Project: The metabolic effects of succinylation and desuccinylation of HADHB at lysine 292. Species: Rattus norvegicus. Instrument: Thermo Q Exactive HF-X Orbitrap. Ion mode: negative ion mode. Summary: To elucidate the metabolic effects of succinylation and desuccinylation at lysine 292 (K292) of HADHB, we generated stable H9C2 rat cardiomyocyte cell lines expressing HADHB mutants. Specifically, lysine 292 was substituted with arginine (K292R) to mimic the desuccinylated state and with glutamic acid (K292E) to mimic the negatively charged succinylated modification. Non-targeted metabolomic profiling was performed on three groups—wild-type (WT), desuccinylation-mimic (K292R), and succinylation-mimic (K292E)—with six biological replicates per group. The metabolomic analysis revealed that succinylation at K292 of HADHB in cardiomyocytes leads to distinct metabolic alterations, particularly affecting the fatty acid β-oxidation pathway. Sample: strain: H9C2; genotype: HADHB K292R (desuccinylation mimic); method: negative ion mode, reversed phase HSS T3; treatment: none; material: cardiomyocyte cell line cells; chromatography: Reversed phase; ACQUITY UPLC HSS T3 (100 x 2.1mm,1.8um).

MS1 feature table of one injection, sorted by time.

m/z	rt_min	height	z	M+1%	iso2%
725.5247	7.64	8.1e5	-	-	-
361.2420	7.64	8.1e5	-	-	-
698.5160	7.64	7.5e5	-	-	-
392.1935	7.64	6.5e5	-	-	-
672.5022	7.64	6.3e5	-	-	-
738.5133	7.64	5.8e5	-	-	-
797.5265	7.64	5.5e5	-	-	-
737.5355	7.64	5.5e5	-	-	-
392.2658	7.64	5.0e5	-	-	-
593.3059	7.64	5.0e5	-	-	-
740.5227	7.64	4.7e5	-	-	-
583.4925	7.64	4.6e5	-	-	-
437.2657	7.64	4.5e5	-	-	-
788.5236	7.64	4.4e5	-	-	-
557.4783	7.66	1.1e6	-	-	-
373.2412	7.66	5.4e5	-	-	-
369.3015	7.66	5.2e5	-	-	-
762.5148	7.66	4.8e5	-	-	-
517.3178	7.66	4.3e5	-	-	-
743.4845	7.66	4.1e5	-	-	-
311.2585	7.67	3.4e6	1	12	-
313.2757	7.67	3.2e6	1	23	-
379.1986	7.67	3.0e6	1	23	-
344.2433	7.67	5.1e5	-	-	-
265.2532	7.67	4.0e5	-	-	-
323.2580	7.68	4.1e6	1	24	-
148.0618	7.68	8.3e5	-	-	-
159.0300	7.68	6.5e5	-	-	-
200.0570	7.68	5.3e5	-	-	-
354.3014	7.68	3.8e5	-	-	-
279.2688	7.69	2.2e6	1	19	-
339.3252	7.69	2.2e6	1	18	-
421.0188	7.69	6.4e5	-	-	-
429.0488	7.71	3.4e6	-	-	-
299.2578	7.71	3.2e6	-	-	-
92.0105	7.71	2.8e6	-	-	-
427.0521	7.71	2.2e6	1	20	-
411.1497	7.71	1.6e6	1	40	-
304.2361	7.71	1.3e6	-	-	-
121.0285	7.71	1.3e6	-	-	-
106.0314	7.71	1.2e6	-	-	-
171.1382	7.71	8.6e5	-	-	-
399.2680	7.71	8.5e5	-	-	-
523.0708	7.71	7.9e5	1	46	-
433.0438	7.71	6.6e5	-	-	-
221.1030	7.71	6.2e5	-	-	-
521.0836	7.71	5.5e5	-	-	-
113.0233	7.71	5.4e5	-	-	-
150.0296	7.71	5.1e5	-	-	-
87.0024	7.71	5.1e5	-	-	-
723.1387	7.71	4.4e5	-	-	-
432.0515	7.71	4.2e5	-	-	-
381.2473	7.71	4.2e5	-	-	-
82.0400	7.71	3.9e5	-	-	-
369.0274	7.71	3.4e5	-	-	-
325.2737	7.72	2.6e6	1	17	-
166.0394	7.72	2.5e6	1	14	-
719.1480	7.72	2.0e6	1	59	77
167.0369	7.72	1.8e6	-	-	-
375.1841	7.72	1.2e6	1	29	-
225.0618	7.72	1.1e6	-	-	-
384.3119	7.72	1.0e6	-	-	-
150.0077	7.72	6.0e5	-	-	-
356.2262	7.72	4.9e5	-	-	-
90.0085	7.73	3.6e6	-	-	-
116.0241	7.73	3.5e6	-	-	-
91.0292	7.73	2.7e6	-	-	-
341.2697	7.73	2.4e6	1	24	-
93.0082	7.73	1.4e6	-	-	-
252.1003	7.73	1.3e6	-	-	-
365.3411	7.73	1.3e6	1	18	-
367.2833	7.73	1.2e6	-	-	-
415.3065	7.73	1.2e6	-	-	-
443.0644	7.73	8.3e5	-	-	-
160.0621	7.73	6.3e5	-	-	-
82.0287	7.73	6.2e5	-	-	-
134.0713	7.73	6.0e5	-	-	-
146.0466	7.73	5.8e5	-	-	-
310.2205	7.73	5.2e5	-	-	-
251.1045	7.73	4.6e5	-	-	-
97.0397	7.73	4.2e5	-	-	-
187.0813	7.73	4.0e5	-	-	-
381.1935	7.73	3.7e5	-	-	-
387.0964	7.73	3.6e5	-	-	-
98.0237	7.73	3.5e5	-	-	-
172.0619	7.74	5.0e6	1	7	-
92.0242	7.74	4.1e6	-	-	-
134.0348	7.74	2.6e6	-	-	-
159.0669	7.74	2.6e6	-	-	-
213.0888	7.74	2.6e6	-	-	-
109.0396	7.74	2.3e6	-	-	-
124.0505	7.74	2.3e6	-	-	-
104.0245	7.74	2.0e6	-	-	-
225.0885	7.74	2.0e6	-	-	-
184.0623	7.74	1.9e6	-	-	-
163.0615	7.74	1.7e6	-	-	-
158.0462	7.74	1.7e6	-	-	-
122.0350	7.74	1.5e6	-	-	-
143.0350	7.74	1.4e6	-	-	-
210.0774	7.74	1.3e6	-	-	-
169.0512	7.74	1.1e6	-	-	-
94.0036	7.74	7.9e5	-	-	-
136.0505	7.74	7.8e5	-	-	-
199.0726	7.74	7.7e5	-	-	-
112.0506	7.74	7.3e5	-	-	-
111.0187	7.74	6.5e5	-	-	-
188.0568	7.74	5.6e5	-	-	-
441.0683	7.74	5.4e5	-	-	-
95.0240	7.74	4.8e5	-	-	-
143.0702	7.74	3.6e5	-	-	-
164.0455	7.74	3.5e5	-	-	-
123.0553	7.76	6.1e5	-	-	-
477.0275	7.76	5.2e5	-	-	-
445.0632	7.76	4.9e5	-	-	-
99.0189	7.76	4.5e5	-	-	-
189.0776	7.76	4.5e5	-	-	-
181.0509	7.76	4.2e5	-	-	-
253.1260	7.76	4.0e5	-	-	-
138.0662	7.76	3.8e5	-	-	-
818.5823	7.77	4.6e5	-	-	-
147.0667	7.78	4.4e6	-	-	-
353.1818	7.78	2.6e6	1	21	-
205.0728	7.78	2.4e6	-	-	-
335.1533	7.78	1.6e6	-	-	-
148.0510	7.78	1.5e6	-	-	-
307.1224	7.78	1.3e6	-	-	-
105.0446	7.78	1.3e6	-	-	-
155.0351	7.78	1.1e6	-	-	-
387.1618	7.78	9.9e5	-	-	-
149.0460	7.78	9.8e5	-	-	-
132.0383	7.78	8.6e5	-	-	-
266.1152	7.78	7.9e5	-	-	-
96.0081	7.78	6.7e5	-	-	-
336.1550	7.78	6.3e5	-	-	-
389.1585	7.78	5.1e5	-	-	-
121.0586	7.78	4.6e5	-	-	-
151.0252	7.78	4.0e5	-	-	-
135.0665	7.78	3.8e5	-	-	-
367.3212	7.78	3.8e5	-	-	-
110.0350	7.78	3.7e5	-	-	-
123.0187	7.78	3.4e5	-	-	-
185.0457	7.78	3.4e5	-	-	-
91.0208	7.80	3.5e6	-	-	-
314.0782	7.80	2.6e6	-	-	-
315.0745	7.80	1.6e6	1	24	-
337.2028	7.80	1.4e6	1	20	-
571.1114	7.80	1.4e6	1	52	68
93.0002	7.80	1.3e6	-	-	-
790.5478	7.80	7.6e5	-	-	-
285.2253	7.80	4.4e5	-	-	-
368.2851	7.80	3.9e5	-	-	-
615.0963	7.80	3.5e5	-	-	-
724.5299	7.81	1.1e6	-	-	-
341.3066	7.81	9.2e5	-	-	-
282.2427	7.81	8.8e5	-	-	-
233.1537	7.81	6.7e5	-	-	-
281.2378	7.81	6.3e5	-	-	-
271.2093	7.81	6.1e5	-	-	-
609.5092	7.81	4.5e5	-	-	-
479.0248	7.81	4.4e5	-	-	-
375.3596	7.81	4.2e5	-	-	-
201.9563	7.81	4.0e5	-	-	-
700.5216	7.81	3.9e5	-	-	-
84.9896	7.81	3.5e5	-	-	-
325.2383	7.81	3.5e5	-	-	-
302.2195	7.82	6.6e5	-	-	-
818.5949	7.82	4.5e5	-	-	-
313.2379	7.83	1.2e6	-	-	-
381.3362	7.83	1.1e6	1	23	-
368.3169	7.83	5.1e5	-	-	-
792.5562	7.83	3.4e5	-	-	-
171.0667	7.85	4.8e6	-	-	-
186.0772	7.85	4.7e6	-	-	-
147.0667	7.85	4.4e6	-	-	-
132.0554	7.85	4.3e6	-	-	-
90.0085	7.85	4.1e6	-	-	-
116.0241	7.85	4.0e6	-	-	-
92.0242	7.85	3.8e6	-	-	-
213.0887	7.85	3.8e6	-	-	-
159.0670	7.85	3.1e6	-	-	-
121.0506	7.85	3.1e6	-	-	-
225.0884	7.85	2.7e6	-	-	-
198.0782	7.85	2.7e6	-	-	-
91.0292	7.85	2.7e6	-	-	-
109.0395	7.85	2.7e6	-	-	-
184.0622	7.85	2.5e6	-	-	-
188.0934	7.85	2.1e6	-	-	-
252.1004	7.85	2.0e6	-	-	-
237.0893	7.85	1.8e6	-	-	-
210.0774	7.85	1.6e6	-	-	-
105.0447	7.85	1.5e6	-	-	-
144.0558	7.85	1.5e6	-	-	-
196.0619	7.85	1.5e6	-	-	-
211.0725	7.85	1.4e6	-	-	-
89.0135	7.85	1.4e6	-	-	-
169.0512	7.85	1.4e6	-	-	-
155.0350	7.85	1.3e6	-	-	-
212.0939	7.85	1.3e6	-	-	-
183.0663	7.85	1.3e6	-	-	-
340.2865	7.85	1.3e6	-	-	-
146.0713	7.85	1.2e6	-	-	-
173.0816	7.85	1.1e6	-	-	-
161.0824	7.85	1.1e6	-	-	-
242.1757	7.85	1.1e6	-	-	-
185.0823	7.85	1.1e6	-	-	-
156.0555	7.85	9.5e5	-	-	-
293.2479	7.85	9.3e5	-	-	-
142.0402	7.85	7.3e5	-	-	-
214.0725	7.85	5.9e5	-	-	-
202.0725	7.85	5.6e5	-	-	-
197.0200	7.85	3.9e5	-	-	-
174.0406	7.85	3.8e5	-	-	-
407.2478	7.86	3.1e6	1	32	13
85.0031	7.86	3.6e5	-	-	-
337.3112	7.87	4.9e6	1	22	-
303.2316	7.87	3.7e6	1	26	-
313.2748	7.87	1.8e6	1	23	-
422.2240	7.88	1.2e6	1	27	-
571.4927	7.88	8.8e5	-	-	-
375.2571	7.90	4.2e5	-	-	-
738.5041	7.90	3.7e5	-	-	-
323.2576	7.91	2.9e6	-	-	-
406.2433	7.91	2.7e6	-	-	-
136.8908	7.91	1.5e6	-	-	-
279.2688	7.91	1.2e6	-	-	-
572.4836	7.91	1.1e6	1	40	-
796.1615	7.91	7.9e5	-	-	-
583.0388	7.91	7.1e5	-	-	-
760.5296	7.91	6.7e5	-	-	-
395.2610	7.91	6.7e5	-	-	-
397.3309	7.91	6.6e5	-	-	-
119.9748	7.91	5.9e5	-	-	-
353.3050	7.91	5.3e5	-	-	-
448.2752	7.91	4.3e5	-	-	-
390.2678	7.92	5.2e6	1	19	-
489.2795	7.92	4.6e6	1	36	-
315.2540	7.92	4.1e6	1	16	-
84.0081	7.92	3.9e6	-	-	-
152.0012	7.92	3.2e6	-	-	-
291.2100	7.92	2.8e6	-	-	-
446.3308	7.92	2.8e6	-	-	-
355.1579	7.92	2.8e6	1	28	-
339.2911	7.92	2.0e6	-	-	-
166.0172	7.92	2.0e6	-	-	-
269.2112	7.92	2.0e6	-	-	-
509.2885	7.92	1.6e6	-	-	-
771.5223	7.92	1.5e6	-	-	-
283.1106	7.92	1.1e6	-	-	-
171.1015	7.92	1.1e6	-	-	-
769.5020	7.92	1.1e6	-	-	-
309.2433	7.92	1.1e6	-	-	-
174.0226	7.92	6.9e5	-	-	-
416.2843	7.92	6.8e5	-	-	-
179.0556	7.92	6.4e5	-	-	-
573.4853	7.92	4.9e5	-	-	-
121.0506	7.93	3.1e6	-	-	-
337.2754	7.93	3.0e6	-	-	-
171.0665	7.93	3.0e6	-	-	-
369.3019	7.93	1.7e6	1	36	-
396.2664	7.93	8.3e5	-	-	-
147.0295	7.93	7.6e5	-	-	-
327.2891	7.93	6.8e5	-	-	-
270.2517	7.93	5.0e5	-	-	-
475.3662	7.93	4.9e5	-	-	-
569.5119	7.95	3.5e6	-	-	-
793.1672	7.95	1.8e6	-	-	-
472.3472	7.95	1.7e6	-	-	-
795.1620	7.95	1.6e6	-	-	-
794.1634	7.95	1.5e6	-	-	-
351.2494	7.95	1.3e6	-	-	-
87.0023	7.95	1.3e6	-	-	-
256.3030	7.95	1.1e6	-	-	-
410.2025	7.95	1.1e6	-	-	-
254.1680	7.95	9.4e5	-	-	-
343.2493	7.95	8.7e5	-	-	-
797.1633	7.95	8.6e5	-	-	-
172.0619	7.96	4.5e6	-	-	-
186.0773	7.96	4.3e6	-	-	-
92.0242	7.96	4.0e6	-	-	-
213.0889	7.96	3.2e6	-	-	-
132.0555	7.96	3.1e6	-	-	-
147.0666	7.96	2.5e6	-	-	-
159.0667	7.96	2.4e6	-	-	-
163.0615	7.96	2.2e6	-	-	-
184.0622	7.96	2.1e6	-	-	-
158.0464	7.96	2.1e6	-	-	-
225.0885	7.96	2.0e6	-	-	-
198.0778	7.96	1.8e6	-	-	-
373.2963	7.96	1.6e6	-	-	-
148.0509	7.96	1.5e6	-	-	-
93.0082	7.96	1.4e6	-	-	-
161.0825	7.96	1.1e6	-	-	-
175.0613	7.96	1.1e6	-	-	-
182.0457	7.96	1.0e6	-	-	-
173.0458	7.96	1.0e6	-	-	-
161.0452	7.96	9.2e5	-	-	-
155.0349	7.96	9.0e5	-	-	-
788.5236	7.96	5.9e5	-	-	-
355.2839	7.97	3.3e6	1	33	-
341.3051	7.97	1.1e6	-	-	-
225.0073	7.97	9.4e5	-	-	-
447.3348	7.97	7.7e5	-	-	-
338.2764	7.97	6.0e5	-	-	-
381.3725	7.97	4.7e5	-	-	-
134.8935	7.98	4.5e6	-	-	-
297.0471	7.98	2.5e6	-	-	-
373.0437	7.98	2.5e6	1	36	-
319.2643	7.98	1.4e6	-	-	-
371.0638	7.98	1.4e6	-	-	-
298.0468	7.98	1.0e6	-	-	-
447.0624	7.98	9.0e5	-	-	-
401.2723	7.98	6.0e5	-	-	-
299.0439	7.98	5.0e5	-	-	-
90.0086	8.00	3.9e6	-	-	-
341.2700	8.00	1.7e6	1	27	-
721.1285	8.00	1.2e6	1	58	-
319.2220	8.00	9.9e5	-	-	-
381.1720	8.00	9.7e5	-	-	-
357.0767	8.00	5.3e5	-	-	-
317.2246	8.01	3.0e6	-	-	-
300.0262	8.01	7.3e5	-	-	-
144.9905	8.01	5.0e5	-	-	-
479.3564	8.01	4.8e5	-	-	-
221.0815	8.01	4.7e5	-	-	-
431.0327	8.01	3.9e5	-	-	-
327.2536	8.02	4.2e6	1	21	-
351.1853	8.02	2.6e6	1	34	-
351.2900	8.02	8.0e5	-	-	-
194.9876	8.02	4.6e5	-	-	-
375.2664	8.04	1.1e6	-	-	-
399.3108	8.04	8.7e5	-	-	-
138.0188	8.04	7.9e5	-	-	-
353.3424	8.04	4.8e5	-	-	-
250.1440	8.04	4.3e5	-	-	-
132.0554	8.05	5.2e6	-	-	-
120.0558	8.05	5.2e6	-	-	-
92.0242	8.05	4.9e6	-	-	-
90.0085	8.05	4.7e6	-	-	-
89.0234	8.05	4.6e6	-	-	-
121.0505	8.05	3.8e6	-	-	-
116.0241	8.05	3.8e6	-	-	-
159.0666	8.05	3.7e6	-	-	-
147.0666	8.05	3.4e6	-	-	-
134.0348	8.05	3.1e6	-	-	-
109.0395	8.05	3.0e6	-	-	-
135.0298	8.05	2.8e6	-	-	-
205.0728	8.05	2.3e6	-	-	-
122.0350	8.05	2.3e6	-	-	-
107.0242	8.05	2.3e6	-	-	-
87.0078	8.05	2.1e6	-	-	-
94.0035	8.05	1.2e6	-	-	-
159.0303	8.05	9.2e5	-	-	-
187.0617	8.05	8.4e5	-	-	-
386.2726	8.05	6.2e5	-	-	-
286.2201	8.06	5.1e6	1	17	-
255.2647	8.06	1.4e6	-	-	-
183.0040	8.06	8.4e5	-	-	-
332.2670	8.06	8.1e5	-	-	-
391.2676	8.06	3.6e5	-	-	-
639.5572	8.07	2.4e6	1	34	-
301.2376	8.07	9.7e5	-	-	-
363.3258	8.07	9.2e5	-	-	-
293.2478	8.07	5.9e5	-	-	-
817.2138	8.07	4.3e5	-	-	-
316.2570	8.07	4.1e5	-	-	-
137.0233	8.07	3.4e5	-	-	-
283.2650	8.09	1.7e6	-	-	-
383.3168	8.09	1.1e6	-	-	-
436.2016	8.09	6.4e5	-	-	-
255.1925	8.09	5.8e5	-	-	-
349.2414	8.09	4.1e5	-	-	-
307.2647	8.10	3.8e6	1	23	-
353.2687	8.10	6.5e5	-	-	-
388.2514	8.11	4.0e5	-	-	-
119.0338	8.12	5.1e6	-	-	-
130.0400	8.12	4.9e6	-	-	-
172.0618	8.12	3.9e6	-	-	-
186.0772	8.12	3.4e6	-	-	-
90.0086	8.12	3.0e6	-	-	-
213.0886	8.12	2.4e6	-	-	-
163.0615	8.12	1.8e6	-	-	-
116.0241	8.12	1.8e6	-	-	-
158.0463	8.12	1.6e6	-	-	-
108.0193	8.12	1.4e6	-	-	-
184.0621	8.12	1.4e6	-	-	-
93.0081	8.12	1.2e6	-	-	-
210.0773	8.12	1.0e6	-	-	-
149.0456	8.12	6.8e5	-	-	-
112.0506	8.12	6.4e5	-	-	-
239.1048	8.12	6.4e5	-	-	-
201.0884	8.12	6.2e5	-	-	-
187.0729	8.12	6.0e5	-	-	-
199.0727	8.12	5.9e5	-	-	-
89.0135	8.12	5.4e5	-	-	-
146.0352	8.12	5.2e5	-	-	-
146.0465	8.12	4.7e5	-	-	-
202.0730	8.12	4.5e5	-	-	-
110.0349	8.12	4.0e5	-	-	-
770.4994	8.14	5.6e5	-	-	-
367.2838	8.14	4.3e5	-	-	-
